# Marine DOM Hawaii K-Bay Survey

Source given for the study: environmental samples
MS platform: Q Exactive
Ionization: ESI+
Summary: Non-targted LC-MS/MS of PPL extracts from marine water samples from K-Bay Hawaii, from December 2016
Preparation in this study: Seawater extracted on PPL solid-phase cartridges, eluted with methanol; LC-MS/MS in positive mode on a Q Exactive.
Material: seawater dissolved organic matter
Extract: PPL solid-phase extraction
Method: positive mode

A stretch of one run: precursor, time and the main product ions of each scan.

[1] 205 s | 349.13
mz <- c(83.0493, 93.0699, 109.0650, 136.0758, 143.0858, 147.0808, 157.1015, 159.0804, 161.0964, 171.1169, 173.0960, 177.0908, 191.1060, 197.0965, 199.1122, 201.0909, 211.1118, 213.1281, 215.1069, 239.1062, 243.1022, 257.1168, 258.1147, 285.1147, 286.1045, 303.1278, 304.1191, 304.1571, 305.1469, 314.1019, 331.1246, 331.1624, 332.1112, 332.1544, 333.1429, 349.1330)
intensity <- c(10, 10, 11, 10, 10, 10, 14, 11, 10, 12, 12, 10, 10, 11, 12, 12, 11, 12, 13, 12, 11, 17, 11, 17, 16, 21, 22, 10, 13, 13, 34, 17, 31, 30, 11, 100)

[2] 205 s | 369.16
mz <- c(157.1016, 173.0962, 187.1116, 189.0910, 199.1116, 201.0916, 203.1072, 215.1078, 217.0863, 217.1225, 219.1013, 227.1065, 231.1016, 243.1019, 245.1166, 247.0958, 261.1118, 271.0964, 287.0938, 287.1275, 289.1072, 305.1023, 306.1349, 307.1185, 317.1019, 317.1388, 333.0956, 333.1325, 334.0939, 334.1305, 335.1131, 335.1491, 351.1081, 352.1038, 352.1407, 353.1252)
intensity <- c(41, 38, 32, 35, 32, 32, 31, 36, 32, 34, 32, 31, 46, 37, 36, 32, 32, 32, 35, 31, 58, 38, 31, 39, 43, 44, 41, 39, 31, 50, 85, 40, 58, 50, 81, 100)

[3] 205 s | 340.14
mz <- c(109.0647, 124.0757, 135.0804, 145.1011, 147.0805, 161.0960, 163.0754, 173.0961, 175.0758, 175.1117, 177.0913, 187.1121, 189.0907, 203.1070, 213.0913, 215.1067, 217.0867, 231.1012, 234.1120, 235.0948, 249.1111, 259.0962, 259.1333, 263.0934, 277.1082, 287.1277, 295.1216, 295.1631, 304.1195, 305.1030, 305.1388, 322.1294, 323.1143, 323.1555, 324.1440, 340.1397)
intensity <- c(31, 38, 40, 41, 32, 37, 32, 43, 34, 32, 37, 41, 51, 45, 39, 39, 40, 51, 31, 34, 40, 59, 45, 31, 100, 39, 47, 42, 40, 80, 48, 82, 93, 33, 33, 98)

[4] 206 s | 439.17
mz <- c(95.0491, 109.0648, 173.0956, 189.0904, 223.1116, 227.1074, 241.1225, 253.1218, 255.1011, 269.1172, 271.0965, 285.1120, 297.1113, 313.1062, 313.1431, 315.1227, 329.1008, 331.1181, 341.1016, 341.1387, 357.1361, 359.1094, 359.1499, 375.1091, 376.1438, 377.1209, 377.1633, 387.0999, 387.1508, 403.1435, 404.1372, 405.1121, 405.1583, 421.1557, 422.1457, 423.1247)
intensity <- c(36, 36, 36, 34, 35, 40, 34, 38, 42, 47, 34, 33, 33, 62, 38, 45, 35, 36, 43, 56, 49, 69, 43, 43, 34, 54, 37, 53, 48, 56, 44, 100, 57, 41, 87, 78)

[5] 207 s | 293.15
mz <- c(122.0600, 124.0759, 136.0758, 138.0548, 138.0908, 145.1012, 150.0911, 159.0801, 159.1164, 173.0964, 187.1117, 188.1070, 202.0870, 202.1228, 204.1016, 204.1383, 216.1018, 229.1340, 230.0820, 230.1174, 232.0968, 233.1314, 234.1114, 247.0974, 247.1434, 248.0932, 248.1272, 249.1269, 257.1256, 258.1123, 261.1240, 275.1018, 275.1390, 276.0872, 276.1227, 293.1490)
intensity <- c(4, 14, 4, 4, 5, 4, 5, 5, 5, 5, 6, 4, 4, 6, 6, 4, 5, 4, 5, 12, 4, 6, 5, 4, 10, 4, 15, 5, 4, 12, 5, 6, 63, 8, 34, 100)

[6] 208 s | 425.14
mz <- c(95.0492, 197.0963, 201.0903, 213.0915, 239.1073, 243.1016, 255.1024, 269.1166, 271.1322, 273.1122, 283.0958, 283.1327, 285.1122, 299.0910, 299.1271, 301.1076, 315.1235, 327.1227, 343.1175, 345.1348, 361.1298, 362.1256, 363.1030, 363.1456, 373.1288, 389.1228, 390.1153, 390.1613, 391.0934, 391.1440, 407.1385, 408.1224, 408.1799, 409.1113, 409.1577, 425.1422)
intensity <- c(34, 38, 47, 41, 39, 46, 39, 35, 46, 34, 37, 36, 36, 37, 57, 40, 52, 68, 55, 87, 78, 47, 40, 60, 81, 51, 65, 36, 66, 100, 71, 72, 46, 40, 81, 96)

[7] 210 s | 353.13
mz <- c(109.0649, 157.1015, 173.0959, 187.1119, 189.0909, 199.1111, 201.0912, 203.1063, 215.1067, 227.1074, 229.1227, 243.1005, 261.1134, 262.1063, 271.0979, 271.1324, 273.1131, 289.1080, 289.1436, 290.1042, 291.1259, 307.1218, 308.1146, 308.1509, 309.1452, 317.1029, 317.1406, 318.0987, 318.1356, 319.1195, 335.1175, 335.1596, 336.1090, 336.1450, 337.1313, 353.1252)
intensity <- c(26, 32, 28, 27, 30, 30, 39, 28, 41, 30, 34, 30, 31, 26, 27, 28, 35, 45, 28, 40, 39, 32, 29, 28, 35, 30, 31, 43, 37, 48, 81, 43, 86, 72, 46, 100)

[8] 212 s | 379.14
mz <- c(101.0598, 105.0699, 109.0649, 124.0758, 147.0807, 151.0756, 161.0965, 197.0965, 199.1123, 213.0913, 227.1075, 229.1226, 241.1226, 243.1021, 255.1022, 269.1179, 271.1325, 273.1133, 287.1282, 288.1259, 297.1115, 315.1230, 316.1205, 317.1421, 333.0989, 333.1365, 334.1310, 335.1606, 343.1182, 344.1155, 344.1521, 361.1320, 362.1224, 362.1685, 363.1534, 379.1415)
intensity <- c(22, 12, 14, 12, 12, 13, 12, 13, 15, 13, 18, 12, 17, 12, 12, 15, 12, 17, 15, 12, 11, 37, 25, 16, 12, 20, 20, 13, 23, 21, 13, 40, 39, 21, 18, 100)

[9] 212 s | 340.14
mz <- c(95.0492, 109.0647, 123.0804, 145.1015, 151.0755, 159.0804, 161.0963, 173.0962, 175.0756, 175.1114, 177.0907, 187.1117, 189.0905, 191.1064, 203.1063, 205.1229, 215.1068, 217.0861, 231.1016, 233.1163, 249.1106, 259.0965, 259.1320, 277.1081, 287.0908, 287.1273, 295.1203, 304.1198, 305.1026, 305.1388, 322.1299, 322.2475, 323.1092, 323.1536, 324.1089, 340.1414)
intensity <- c(33, 38, 31, 43, 31, 31, 41, 38, 37, 30, 33, 40, 47, 39, 46, 31, 46, 45, 64, 43, 49, 65, 50, 82, 35, 50, 45, 31, 87, 47, 68, 50, 100, 72, 32, 61)

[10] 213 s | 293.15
mz <- c(124.0757, 131.0855, 133.1011, 136.0757, 157.1009, 159.0805, 173.0963, 201.0914, 202.1221, 204.1384, 216.1018, 230.1175, 234.1111, 247.1430, 248.0927, 248.1274, 249.1253, 249.1588, 258.1120, 261.1224, 275.1379, 276.0891, 276.1222, 293.1493)
intensity <- c(7, 4, 4, 5, 5, 4, 5, 4, 6, 5, 5, 24, 5, 7, 4, 21, 4, 4, 7, 5, 26, 6, 100, 74)

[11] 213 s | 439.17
mz <- c(163.0756, 211.1118, 213.0911, 223.1118, 227.1071, 239.1066, 241.1231, 243.1015, 253.1219, 255.1015, 267.1012, 269.1167, 285.1125, 297.1112, 313.1062, 313.1436, 315.1227, 331.1174, 341.1047, 341.1368, 357.1341, 358.1337, 359.1096, 359.1541, 376.1405, 377.1216, 387.1001, 387.1506, 403.1426, 404.1384, 405.1101, 405.1583, 421.1128, 421.1631, 422.1464, 423.1222)
intensity <- c(33, 38, 34, 33, 35, 41, 58, 34, 35, 40, 34, 56, 41, 45, 49, 45, 49, 46, 42, 45, 42, 40, 60, 49, 43, 58, 45, 48, 40, 57, 100, 52, 34, 58, 89, 55)

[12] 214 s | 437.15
mz <- c(95.0493, 109.0650, 119.0854, 135.0803, 187.0755, 187.1113, 197.0964, 209.0965, 215.1066, 239.1060, 243.1016, 253.1214, 269.1167, 281.1171, 327.1227, 345.1351, 355.1175, 356.1170, 357.1347, 373.1314, 374.1249, 375.1458, 385.1278, 391.1439, 392.1390, 393.1581, 401.1259, 402.1134, 402.1627, 403.1004, 403.1430, 419.1364, 420.1221, 420.1761, 421.1097, 421.1581)
intensity <- c(32, 45, 35, 38, 33, 33, 45, 38, 47, 34, 36, 32, 33, 40, 46, 35, 38, 34, 56, 47, 39, 51, 45, 46, 57, 34, 35, 60, 41, 34, 68, 100, 92, 52, 38, 58)

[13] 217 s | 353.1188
mz <- c(157.1012, 159.1178, 171.1171, 173.0957, 187.1125, 189.0912, 201.0908, 203.1065, 215.1070, 227.1075, 229.0853, 229.1216, 243.1014, 245.1168, 261.1119, 271.1325, 273.1126, 289.1080, 289.1444, 290.1036, 290.1409, 291.1264, 292.1172, 307.1188, 308.1128, 308.1498, 317.1023, 318.0981, 318.1357, 319.1182, 335.1166, 335.1582, 336.1085, 336.1454, 337.1310, 353.1230)
intensity <- c(25, 24, 25, 28, 25, 24, 28, 24, 33, 23, 23, 33, 36, 28, 28, 31, 36, 43, 26, 34, 24, 27, 23, 35, 34, 30, 31, 31, 36, 34, 57, 35, 69, 76, 49, 100)

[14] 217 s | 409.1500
mz <- c(95.0495, 109.0650, 185.0968, 197.0962, 199.1115, 211.1122, 213.0909, 215.1069, 229.1228, 231.1021, 255.1010, 257.1175, 281.1166, 283.1324, 285.1123, 299.1272, 301.1075, 303.1241, 327.1232, 328.1202, 329.1392, 345.1359, 346.1314, 347.1115, 347.1537, 364.1414, 373.1310, 374.1252, 375.1008, 375.1506, 391.1459, 392.1328, 392.1757, 393.1120, 393.1575, 409.1516)
intensity <- c(19, 20, 16, 18, 17, 16, 17, 19, 18, 16, 19, 17, 22, 18, 21, 18, 18, 16, 22, 18, 26, 28, 31, 20, 18, 22, 26, 32, 23, 32, 45, 41, 23, 27, 20, 100)

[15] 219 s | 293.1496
mz <- c(110.0602, 122.0602, 124.0756, 131.0856, 136.0757, 138.0917, 145.1011, 152.0704, 155.1065, 157.1010, 159.1170, 161.0962, 173.0953, 176.1069, 177.0902, 187.1123, 188.1073, 202.1220, 204.1022, 204.1381, 205.1226, 230.1175, 232.1334, 247.1462, 248.0886, 248.1277, 258.1120, 261.1226, 275.0987, 275.1375, 276.0890, 276.1221, 293.1487)
intensity <- c(5, 4, 9, 4, 8, 5, 5, 7, 9, 5, 7, 5, 5, 5, 6, 7, 5, 6, 4, 7, 4, 18, 5, 7, 5, 25, 9, 4, 4, 21, 8, 100, 71)

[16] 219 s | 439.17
mz <- c(83.0494, 109.0648, 159.0806, 161.0960, 185.0960, 213.0910, 227.1085, 241.1222, 243.1020, 269.1172, 287.1284, 297.1119, 313.1054, 313.1428, 315.1233, 329.1398, 331.1182, 341.1392, 357.1346, 359.1117, 359.1469, 369.1336, 375.1032, 375.1474, 376.1434, 377.1198, 377.1638, 387.1015, 387.1485, 403.1427, 404.1380, 405.1096, 405.1576, 421.1577, 422.1442, 423.1213)
intensity <- c(34, 34, 34, 34, 34, 33, 50, 39, 36, 41, 37, 52, 42, 58, 48, 41, 51, 50, 49, 83, 63, 35, 47, 47, 41, 64, 40, 57, 54, 57, 71, 100, 74, 50, 86, 74)

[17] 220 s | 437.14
mz <- c(95.0494, 109.0650, 119.0857, 125.0597, 145.1011, 187.1119, 189.0914, 227.1066, 237.1269, 239.1066, 241.1226, 253.1225, 257.1183, 269.1166, 281.1179, 283.1331, 285.1128, 311.1285, 327.1227, 339.1225, 355.1180, 357.1336, 373.1296, 374.1291, 375.1476, 383.1113, 385.1288, 391.1393, 401.1263, 402.1208, 403.1437, 419.1327, 420.1294, 420.1762, 421.1539, 437.1423)
intensity <- c(12, 16, 14, 12, 13, 15, 13, 14, 13, 13, 13, 14, 13, 13, 13, 13, 13, 16, 16, 13, 14, 14, 23, 15, 15, 16, 13, 20, 19, 14, 29, 43, 21, 29, 23, 100)

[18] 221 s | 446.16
mz <- c(87.0440, 89.0596, 95.0491, 99.0441, 103.0391, 109.0648, 133.0648, 133.0861, 135.0807, 137.0594, 149.0603, 159.0804, 163.0756, 173.0958, 205.0859, 215.1071, 231.1027, 273.1122, 301.1068, 319.1177, 329.1012, 329.1397, 347.1117, 347.1483, 351.1080, 365.1223, 375.1011, 375.1451, 383.1362, 393.1128, 393.1559, 394.1192, 411.1238, 411.1705, 412.1308, 429.1701)
intensity <- c(51, 59, 34, 33, 100, 36, 29, 52, 29, 33, 27, 38, 28, 30, 29, 28, 29, 41, 35, 44, 43, 27, 56, 42, 30, 77, 51, 43, 41, 77, 33, 30, 92, 33, 30, 47)

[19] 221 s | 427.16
mz <- c(109.0649, 175.0753, 215.1069, 227.1070, 229.1227, 243.1011, 255.1001, 257.1164, 259.0949, 273.1117, 283.1327, 285.1118, 287.0958, 287.1230, 301.1062, 301.1425, 303.1222, 311.1269, 319.1170, 329.1009, 329.1382, 345.1327, 346.1333, 347.1125, 347.1498, 357.1350, 363.1462, 365.1236, 375.1021, 375.1475, 392.1383, 393.1176, 393.1562, 410.1490, 411.1205, 411.1673)
intensity <- c(25, 25, 29, 28, 33, 25, 23, 34, 25, 38, 26, 38, 29, 28, 51, 36, 35, 24, 34, 36, 53, 26, 25, 59, 50, 27, 26, 49, 48, 63, 38, 100, 65, 25, 38, 28)

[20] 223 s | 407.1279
mz <- c(109.0650, 111.0444, 113.0597, 119.0856, 157.1014, 159.0807, 185.0960, 189.0911, 209.0963, 211.1114, 223.1120, 231.1016, 241.1223, 255.1021, 297.1123, 315.1234, 325.1085, 327.1243, 343.1185, 344.1157, 344.1529, 345.1364, 349.1838, 361.1308, 362.1270, 362.1650, 371.1133, 371.1512, 372.1465, 373.1295, 389.1198, 389.1672, 390.1136, 390.1632, 391.1405, 407.1328)
intensity <- c(12, 10, 10, 12, 10, 12, 10, 11, 11, 10, 11, 12, 14, 10, 12, 15, 12, 10, 19, 13, 12, 15, 17, 20, 11, 11, 11, 13, 16, 12, 34, 15, 26, 29, 20, 100)

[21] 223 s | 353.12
mz <- c(143.0854, 145.1010, 159.0804, 159.1169, 171.1172, 173.0963, 199.1123, 201.0914, 215.1069, 227.1072, 229.1225, 243.1005, 245.1165, 247.0957, 261.1108, 271.1333, 273.1123, 289.1073, 289.1433, 290.1042, 290.1400, 291.1256, 307.1192, 308.1134, 308.1501, 317.1038, 317.1402, 318.0986, 318.1352, 319.1184, 335.1140, 335.1519, 336.1081, 336.1450, 337.1300, 353.1238)
intensity <- c(25, 28, 27, 26, 25, 34, 25, 27, 39, 24, 33, 27, 30, 24, 24, 23, 37, 45, 29, 30, 31, 28, 38, 37, 24, 30, 26, 29, 37, 40, 61, 32, 83, 69, 41, 100)

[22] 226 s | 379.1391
mz <- c(95.0491, 119.0855, 145.1013, 157.1014, 171.1164, 173.0964, 187.1120, 199.1118, 213.0924, 213.1272, 215.1063, 225.1272, 227.1062, 231.1012, 241.1220, 269.1169, 273.1123, 287.1276, 297.1116, 301.1086, 315.1239, 316.1177, 316.1549, 317.1406, 333.1362, 334.1276, 343.1187, 344.1148, 344.1513, 345.1371, 361.1336, 361.1700, 362.1221, 362.1652, 363.1462, 379.1398)
intensity <- c(14, 15, 15, 18, 14, 18, 14, 20, 15, 14, 18, 15, 19, 14, 17, 21, 20, 18, 19, 15, 31, 24, 14, 16, 18, 20, 21, 14, 14, 18, 43, 15, 35, 29, 23, 100)

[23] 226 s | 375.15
mz <- c(83.0493, 95.0491, 107.0855, 109.0648, 123.0803, 125.0600, 147.0804, 151.0754, 163.0754, 173.0959, 175.0754, 177.0907, 187.1120, 189.0909, 203.1065, 213.0912, 215.1068, 233.1173, 249.1117, 259.0964, 263.0912, 277.1067, 295.0802, 295.1163, 305.1014, 313.1264, 323.1119, 323.1491, 329.1397, 330.1366, 340.1115, 341.1218, 357.1378, 358.1303, 358.1690, 375.1479)
intensity <- c(12, 13, 14, 13, 13, 12, 13, 16, 14, 13, 12, 12, 13, 15, 12, 12, 12, 12, 14, 13, 13, 29, 13, 36, 24, 24, 36, 14, 15, 14, 15, 36, 17, 23, 12, 100)

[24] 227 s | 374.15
mz <- c(95.0490, 119.0855, 123.0805, 135.0801, 145.1013, 157.1015, 159.0804, 163.0752, 171.1167, 173.0969, 177.0909, 189.0910, 201.0911, 203.1063, 205.0862, 215.1069, 219.1017, 229.1225, 233.1173, 247.0951, 257.1175, 261.1121, 275.0941, 275.1257, 293.1016, 293.1380, 303.1224, 311.1111, 321.1019, 321.1328, 329.1428, 339.1071, 339.1434, 340.1088, 340.1479, 357.1433)
intensity <- c(30, 35, 29, 37, 37, 29, 35, 32, 32, 37, 35, 38, 44, 35, 33, 35, 34, 35, 31, 39, 32, 29, 48, 55, 87, 45, 44, 62, 58, 64, 40, 100, 71, 38, 34, 44)

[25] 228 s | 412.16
mz <- c(109.0648, 173.0961, 189.0903, 201.0909, 203.1066, 213.1270, 215.1075, 227.1068, 239.1080, 241.1230, 243.1016, 245.1176, 257.1167, 267.1010, 269.1173, 271.0964, 285.1118, 287.1278, 289.1064, 303.1226, 313.1059, 313.1431, 317.1017, 331.1173, 331.1542, 335.1131, 349.1290, 359.1115, 359.1497, 377.1232, 377.1613, 378.1145, 395.1320, 395.1750, 396.1285, 412.1545)
intensity <- c(20, 21, 23, 23, 22, 24, 25, 23, 22, 24, 31, 23, 29, 20, 20, 23, 43, 23, 32, 52, 38, 30, 22, 78, 36, 21, 71, 49, 50, 100, 43, 21, 81, 20, 24, 23)

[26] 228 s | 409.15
mz <- c(157.1011, 173.0961, 197.0967, 201.0912, 211.1116, 213.0908, 215.1065, 227.1075, 229.1219, 239.1075, 241.1221, 257.1168, 271.1332, 283.1321, 285.1122, 299.1281, 311.1266, 327.1226, 328.1233, 329.1388, 345.1348, 346.1314, 347.1148, 347.1469, 357.1339, 363.1451, 364.1394, 373.1273, 374.1245, 375.1056, 375.1462, 391.1417, 392.1329, 393.1195, 393.1638, 409.1505)
intensity <- c(18, 18, 19, 17, 19, 18, 18, 24, 20, 23, 17, 24, 19, 24, 26, 26, 20, 32, 18, 27, 38, 33, 22, 25, 24, 18, 29, 20, 29, 23, 36, 54, 51, 22, 29, 100)

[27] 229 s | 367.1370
mz <- c(121.0650, 147.0803, 157.1013, 161.0962, 171.1172, 173.0957, 187.1110, 189.0907, 199.1123, 201.0909, 203.1059, 211.1122, 213.1270, 215.1072, 229.1216, 241.1222, 243.1007, 257.1172, 261.1098, 275.1258, 285.1115, 287.1273, 303.1224, 304.1194, 305.1406, 315.1218, 321.1353, 322.1304, 331.1174, 332.1140, 333.1336, 349.1324, 350.1216, 350.1661, 351.1458, 367.1380)
intensity <- c(20, 23, 21, 24, 24, 30, 27, 23, 23, 26, 26, 22, 20, 39, 28, 35, 31, 33, 21, 23, 35, 36, 40, 40, 33, 27, 28, 25, 35, 32, 48, 58, 60, 38, 43, 100)

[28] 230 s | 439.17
mz <- c(83.0493, 109.0647, 157.1012, 189.0909, 227.1076, 241.1220, 267.1372, 269.1172, 271.0955, 285.1111, 287.1273, 295.1314, 297.1113, 313.1061, 313.1430, 315.1217, 329.1389, 331.1172, 341.1018, 341.1388, 357.1346, 359.1117, 359.1514, 375.1458, 376.1426, 377.1180, 387.0999, 387.1477, 403.1396, 404.1350, 405.1096, 405.1655, 421.1543, 422.1464, 423.1198, 423.1712)
intensity <- c(44, 39, 38, 40, 36, 49, 36, 56, 36, 48, 43, 38, 45, 53, 41, 47, 51, 42, 52, 69, 59, 82, 64, 38, 46, 60, 48, 73, 43, 66, 100, 69, 64, 67, 68, 41)

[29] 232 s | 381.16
mz <- c(135.0804, 157.1008, 159.0804, 171.1169, 173.0955, 199.1114, 201.0909, 211.1125, 213.0914, 215.1069, 227.1073, 229.1217, 243.1019, 245.1176, 257.1165, 271.1326, 273.1112, 299.1272, 301.1388, 317.1025, 317.1385, 318.1366, 319.1177, 329.1383, 336.1454, 345.1348, 346.1310, 347.1125, 347.1505, 363.1042, 363.1505, 364.1399, 364.1775, 365.1199, 365.1668, 381.1554)
intensity <- c(27, 26, 28, 33, 31, 30, 33, 30, 25, 43, 33, 34, 26, 24, 36, 33, 25, 46, 25, 28, 45, 37, 44, 30, 33, 45, 44, 44, 46, 38, 50, 78, 25, 55, 36, 100)

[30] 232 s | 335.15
mz <- c(95.0490, 97.0648, 119.0857, 125.0598, 135.0804, 143.0857, 145.1009, 157.1012, 161.0961, 169.1009, 171.1167, 173.0958, 183.1172, 187.1116, 202.1226, 203.1054, 215.1069, 243.1021, 253.1218, 271.1032, 271.1337, 272.1300, 275.1340, 289.1171, 289.1457, 290.1020, 290.1408, 291.1320, 300.1233, 303.1325, 317.1085, 317.1430, 318.0983, 318.1354, 318.1713, 318.2062)
intensity <- c(41, 32, 32, 33, 34, 42, 41, 38, 35, 32, 44, 47, 31, 33, 41, 45, 45, 32, 40, 39, 52, 36, 32, 42, 38, 39, 37, 60, 36, 35, 67, 83, 55, 100, 37, 38)
